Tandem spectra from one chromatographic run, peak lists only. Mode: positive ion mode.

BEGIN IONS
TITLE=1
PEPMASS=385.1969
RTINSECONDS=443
83.0845 18
104.0490 23
113.1305 27
135.1415 23
174.0931 21
210.1819 27
211.1109 19
213.0911 20
233.1007 20
235.0045 19
243.1771 21
266.0891 22
272.0703 31
272.2955 19
273.0720 23
274.3000 23
344.7062 22
367.2687 20
368.3209 24
383.2784 36
383.3132 58
385.1977 100
END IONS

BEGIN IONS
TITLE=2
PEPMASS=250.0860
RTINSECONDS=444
105.0313 32
110.0541 10
121.0449 19
129.0305 15
132.1060 17
139.0368 54
139.0562 21
176.0615 22
177.0664 24
178.0783 20
179.0828 20
190.1280 13
201.0554 20
203.0773 40
204.0832 30
205.0762 20
206.0994 16
232.0783 100
233.0732 17
234.0789 17
243.0592 14
250.0887 53
END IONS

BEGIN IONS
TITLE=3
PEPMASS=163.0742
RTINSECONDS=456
83.0553 47
105.0340 100
106.0348 56
117.9721 22
120.9595 30
163.0750 77
END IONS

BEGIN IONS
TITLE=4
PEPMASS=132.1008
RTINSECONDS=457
86.0945 98
87.0887 12
111.0237 17
112.0145 14
132.1015 100
END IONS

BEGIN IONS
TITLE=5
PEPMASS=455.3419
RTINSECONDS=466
92.0761 7
94.0841 7
121.0996 10
166.0878 16
177.1672 7
183.0430 22
189.1288 7
201.1624 8
203.0700 12
206.1979 7
217.1552 7
245.2252 8
295.2469 9
327.2887 24
425.3452 7
435.3229 14
436.2828 7
437.3411 28
438.3408 12
439.3545 13
453.3498 11
455.3366 100
END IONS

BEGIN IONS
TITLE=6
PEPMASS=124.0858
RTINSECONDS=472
81.0709 12
86.1231 14
87.9237 13
106.0374 11
124.0863 100
END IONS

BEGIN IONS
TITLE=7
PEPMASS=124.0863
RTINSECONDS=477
82.0278 14
83.0663 11
98.8931 15
116.8951 11
124.0861 100
END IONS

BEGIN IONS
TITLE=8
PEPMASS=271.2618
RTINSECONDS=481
89.0586 25
103.0413 9
159.0819 35
190.0068 29
192.1776 20
211.1014 21
221.0266 18
229.1230 22
230.1381 20
233.2273 13
237.1476 13
237.1874 19
271.2580 100
END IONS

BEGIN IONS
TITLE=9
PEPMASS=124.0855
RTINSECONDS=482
98.8612 8
99.0728 8
100.8795 7
124.0856 100
END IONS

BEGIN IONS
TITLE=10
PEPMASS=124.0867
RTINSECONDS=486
107.0552 7
124.0858 100
END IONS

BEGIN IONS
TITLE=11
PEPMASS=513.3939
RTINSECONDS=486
89.0608 35
129.1028 35
163.0812 31
165.0954 53
171.1028 36
174.1087 33
175.1509 32
187.1440 43
189.1635 89
191.1785 48
203.1789 100
205.1888 31
229.1990 32
232.1244 35
247.1610 47
263.1995 77
279.2292 49
339.2933 43
453.3649 48
454.3836 64
511.4071 66
513.3947 69
END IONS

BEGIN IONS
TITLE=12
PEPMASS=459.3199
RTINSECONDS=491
117.0906 10
133.0969 8
135.1134 9
147.1136 13
152.0168 8
163.1444 8
191.1805 11
259.3098 8
275.2737 11
315.2405 11
351.3044 8
393.3531 9
411.3632 11
413.3390 17
414.3373 10
415.3529 11
427.3649 13
427.3969 9
439.3609 15
457.2962 9
457.3583 22
459.3171 100
END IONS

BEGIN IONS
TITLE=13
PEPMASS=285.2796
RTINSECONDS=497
83.0826 14
85.0987 10
99.0771 8
111.1287 9
117.0909 16
121.0844 8
121.1024 9
125.0986 8
133.0972 8
135.1160 8
149.1268 8
162.1004 8
167.0500 8
169.1247 9
195.1747 8
215.2001 14
242.2821 8
243.2546 9
244.2260 9
272.1348 7
281.9077 8
285.2801 100
END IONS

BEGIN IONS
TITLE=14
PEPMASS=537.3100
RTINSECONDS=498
89.0589 7
91.0510 9
100.0848 8
121.0647 7
141.0937 12
143.1051 19
159.1201 8
163.0788 8
202.9285 9
205.1604 8
229.1449 9
261.1157 8
261.2217 8
273.1654 7
310.3426 8
334.1539 8
337.1068 10
339.3410 7
499.3388 8
531.6797 9
535.3921 13
537.3123 100
END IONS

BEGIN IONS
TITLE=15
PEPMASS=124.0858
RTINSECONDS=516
75.9807 1
122.0222 4
124.0860 100
END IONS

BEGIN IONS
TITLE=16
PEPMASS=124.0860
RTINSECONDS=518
84.0931 3
97.1024 3
106.0701 3
113.0077 3
124.0859 100
END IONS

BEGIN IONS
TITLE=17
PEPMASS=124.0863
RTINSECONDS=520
83.0281 4
124.0859 100
END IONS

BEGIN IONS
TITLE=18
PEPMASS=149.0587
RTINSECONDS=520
90.9977 8
105.0323 29
109.0739 14
115.9619 9
116.9702 12
127.0867 11
133.0717 4
149.0587 100
END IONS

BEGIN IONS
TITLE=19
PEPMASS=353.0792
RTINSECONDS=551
151.1240 16
152.0908 13
163.0762 18
175.1338 16
216.9153 15
226.9596 11
229.9943 11
230.1330 10
245.2896 14
251.0861 18
255.1595 12
269.0741 13
284.8122 17
292.1453 17
295.1667 17
308.2625 11
334.3033 13
351.1258 21
351.1763 30
351.2147 100
351.3314 12
353.0837 21
END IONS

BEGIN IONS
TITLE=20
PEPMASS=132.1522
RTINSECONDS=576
75.6119 16
86.1275 54
86.1902 4
86.3097 7
86.7165 3
87.1299 19
95.5494 17
99.5493 13
116.0047 11
132.1506 100
END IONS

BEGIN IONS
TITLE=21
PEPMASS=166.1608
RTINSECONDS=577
85.0582 12
95.0622 8
107.0992 15
123.1371 6
124.0832 9
124.1346 60
124.9040 6
125.1172 8
125.1342 13
127.9623 2
136.0665 10
148.1456 7
149.1344 8
159.1689 9
166.1603 100
END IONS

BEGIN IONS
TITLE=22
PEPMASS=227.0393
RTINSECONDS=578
91.0111 100
92.9111 10
105.0733 16
106.0805 23
109.1495 30
136.0225 8
141.0513 20
146.1258 24
149.1164 43
159.0249 28
159.0587 18
161.0332 30
168.1519 31
168.1803 22
173.1934 28
180.0499 18
185.0544 11
187.1265 27
190.2070 20
227.0382 13
END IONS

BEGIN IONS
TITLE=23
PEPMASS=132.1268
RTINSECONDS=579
86.1117 52
87.1151 2
121.9890 15
132.1262 100
END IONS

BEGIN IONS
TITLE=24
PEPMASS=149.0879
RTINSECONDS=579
80.9620 59
82.9611 23
90.9909 8
105.0511 24
110.1028 29
123.9871 28
133.0910 11
149.0873 100
END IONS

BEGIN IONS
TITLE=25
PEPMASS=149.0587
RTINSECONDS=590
80.9474 10
105.0306 42
107.9619 8
132.0829 4
134.9656 12
149.0577 100
END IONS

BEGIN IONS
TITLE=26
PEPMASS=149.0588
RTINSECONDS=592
91.0508 27
105.0319 32
105.0590 8
118.1599 11
123.9754 14
124.9660 19
129.0777 12
133.0648 14
134.0665 10
149.0581 100
END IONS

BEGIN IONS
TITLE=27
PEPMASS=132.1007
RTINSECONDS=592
86.0943 40
87.0980 16
92.9767 14
114.9559 18
121.9650 14
132.1024 100
END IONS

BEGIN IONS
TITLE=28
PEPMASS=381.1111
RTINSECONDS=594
82.9413 70
99.1166 75
101.0796 99
138.0968 78
175.9417 74
226.9514 65
241.1538 93
242.9241 70
253.0805 100
312.0325 87
312.1870 67
312.8266 77
315.1478 74
338.1883 78
361.1645 83
362.3025 62
364.3182 72
365.2522 84
366.2178 80
379.1544 74
379.2137 87
379.2745 100
END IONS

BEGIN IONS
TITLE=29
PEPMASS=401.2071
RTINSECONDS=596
162.8678 5
178.9655 14
208.8867 14
236.9920 26
237.1114 23
243.0991 24
267.1499 26
297.1879 21
300.1147 9
312.9001 20
332.1541 9
338.2427 18
338.7328 6
349.2398 23
360.1788 20
361.2510 21
382.3375 13
383.2787 14
398.7095 22
399.3055 100
399.4402 18
END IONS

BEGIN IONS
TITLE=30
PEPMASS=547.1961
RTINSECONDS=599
151.9777 5
228.9309 4
233.0776 12
233.1367 4
235.0954 4
268.9366 4
274.9155 4
275.9580 4
328.0477 4
335.8487 4
337.1037 100
337.1601 8
338.1074 30
339.1119 12
396.8629 4
400.0721 4
478.7859 4
505.7841 4
506.7592 4
522.7329 4
527.5022 4
541.1118 4
END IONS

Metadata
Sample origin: Homo sapiens
Acquired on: maXis
Preparation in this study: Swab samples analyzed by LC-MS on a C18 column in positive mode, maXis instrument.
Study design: Surface skin metabolomics of surfers sampled at different body sites, plus a surfboard sample. Volunteers were each swabbed at nine body sites. The design allows comparison of body sites.
Method: C18 column, positive mode, maXis
Material: swab, mouth
Title: Surferbiome London
Tags: surferbiome, american gut
Accession: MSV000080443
